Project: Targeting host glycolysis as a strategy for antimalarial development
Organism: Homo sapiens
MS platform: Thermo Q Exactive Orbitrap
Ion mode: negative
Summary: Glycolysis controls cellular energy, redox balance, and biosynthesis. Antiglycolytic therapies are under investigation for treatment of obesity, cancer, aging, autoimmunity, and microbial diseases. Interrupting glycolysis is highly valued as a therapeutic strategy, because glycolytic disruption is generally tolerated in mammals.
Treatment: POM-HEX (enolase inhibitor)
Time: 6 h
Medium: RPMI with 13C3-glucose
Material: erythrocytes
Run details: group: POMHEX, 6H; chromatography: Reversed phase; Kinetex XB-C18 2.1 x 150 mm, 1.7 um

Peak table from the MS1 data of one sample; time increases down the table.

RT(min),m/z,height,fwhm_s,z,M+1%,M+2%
1.75,96.031,6.3e3,5,-,-,-
1.77,123.044,6.9e3,8,-,-,-
1.77,161.912,6.1e3,6,-,-,-
1.79,434.265,7.2e3,9,-,-,-
1.79,135.055,7.0e3,23,-,-,-
1.79,87.034,6.7e3,10,-,-,-
1.80,190.985,7.8e3,19,-,-,-
1.80,61.988,7.4e3,7,-,-,-
1.80,185.081,7.4e3,6,-,-,-
1.80,151.061,6.9e3,7,-,-,-
1.81,142.995,7.6e3,16,-,-,-
1.81,225.087,6.8e3,12,-,-,-
1.83,200.173,7.1e3,13,-,-,-
1.83,168.029,6.5e3,6,-,-,-
1.84,115.021,8.4e3,10,-,-,-
1.84,211.133,6.7e3,12,-,-,-
1.84,219.098,6.1e3,10,-,-,-
1.85,219.175,8.2e3,23,-,-,-
1.87,173.081,8.3e3,6,-,-,-
1.87,169.122,7.8e3,12,-,-,-
1.87,187.096,7.4e3,13,-,-,-
1.87,142.013,7.3e3,11,-,-,-
1.88,115.997,7.7e3,6,-,-,-
1.88,157.010,7.4e3,16,-,-,-
1.91,164.034,8.0e3,5,-,-,-
1.91,393.962,7.1e3,10,-,-,-
1.91,338.060,6.9e3,12,-,-,-
1.91,212.926,6.6e3,5,-,-,-
1.93,98.042,8.0e3,35,-,-,-
1.93,198.040,7.9e3,8,-,-,-
1.93,190.948,7.3e3,12,-,-,-
1.95,158.969,7.0e3,8,-,-,-
1.96,144.040,6.4e3,14,-,-,-
1.97,328.058,7.1e3,24,-,-,-
1.97,185.081,7.0e3,28,-,-,-
1.99,143.081,8.1e3,6,-,-,-
1.99,125.927,7.9e3,18,-,-,-
1.99,141.054,6.3e3,11,-,-,-
1.99,167.081,5.5e3,9,-,-,-
2.00,152.070,7.4e3,18,-,-,-
2.00,159.065,6.8e3,10,-,-,-
2.04,165.029,7.1e3,8,-,-,-
2.07,213.925,7.6e3,17,-,-,-
2.07,160.060,7.6e3,7,-,-,-
2.07,148.039,7.2e3,3,-,-,-
2.07,115.021,6.5e3,6,-,-,-
2.07,101.006,5.8e3,7,-,-,-
2.10,228.204,8.2e3,23,-,-,-
2.10,187.071,7.4e3,28,-,-,-
2.10,130.094,7.1e3,13,-,-,-
2.10,83.026,6.8e3,9,-,-,-
2.11,199.071,8.3e3,41,-,-,-
2.11,168.029,7.3e3,14,-,-,-
2.12,118.968,6.5e3,17,-,-,-
2.12,88.047,6.1e3,12,-,-,-
2.14,132.019,8.2e3,24,-,-,-
2.15,103.029,8.3e3,53,-,-,-
2.15,237.974,8.3e3,8,-,-,-
2.15,143.081,7.5e3,8,-,-,-
2.16,118.049,8.0e3,17,-,-,-
2.16,219.098,7.8e3,10,-,-,-
2.18,211.133,7.8e3,13,-,-,-
2.18,147.967,7.8e3,15,-,-,-
2.18,99.055,6.3e3,17,-,-,-
2.18,157.010,5.8e3,4,-,-,-
2.20,107.016,7.4e3,10,-,-,-
2.20,141.010,6.2e3,10,-,-,-
2.22,195.076,7.1e3,10,-,-,-
2.22,138.037,5.8e3,9,-,-,-
2.23,89.924,7.8e3,7,-,-,-
2.23,116.931,6.8e3,10,-,-,-
2.23,142.995,6.3e3,9,-,-,-
2.23,167.056,6.2e3,9,-,-,-
2.24,135.055,8.6e3,16,-,-,-
2.26,163.039,6.2e3,6,-,-,-
2.27,152.967,6.4e3,9,-,-,-
2.27,138.889,6.4e3,6,-,-,-
2.27,171.065,5.9e3,4,-,-,-
2.28,133.013,6.8e3,10,-,-,-
2.30,157.010,5.9e3,3,-,-,-
2.31,157.969,7.7e3,28,-,-,-
2.32,225.087,8.7e3,31,-,-,-
2.32,144.040,7.4e3,16,-,-,-
2.32,142.013,7.3e3,17,-,-,-
2.32,260.104,7.2e3,9,-,-,-
2.32,119.945,6.3e3,9,-,-,-
2.32,61.988,5.8e3,15,-,-,-
2.34,125.023,8.7e3,6,-,-,-
2.34,328.058,8.1e3,33,-,-,-
2.34,86.000,7.5e3,20,-,-,-
2.34,73.039,7.5e3,9,-,-,-
2.34,157.097,6.9e3,6,-,-,-
2.34,143.008,6.9e3,7,-,-,-
2.34,87.034,6.8e3,13,-,-,-
2.34,115.001,6.3e3,14,-,-,-
2.34,152.070,5.7e3,13,-,-,-
2.34,137.042,5.5e3,8,-,-,-
2.35,195.051,7.3e3,6,-,-,-
2.38,116.919,8.5e3,26,-,-,-
2.39,106.917,6.4e3,7,-,-,-
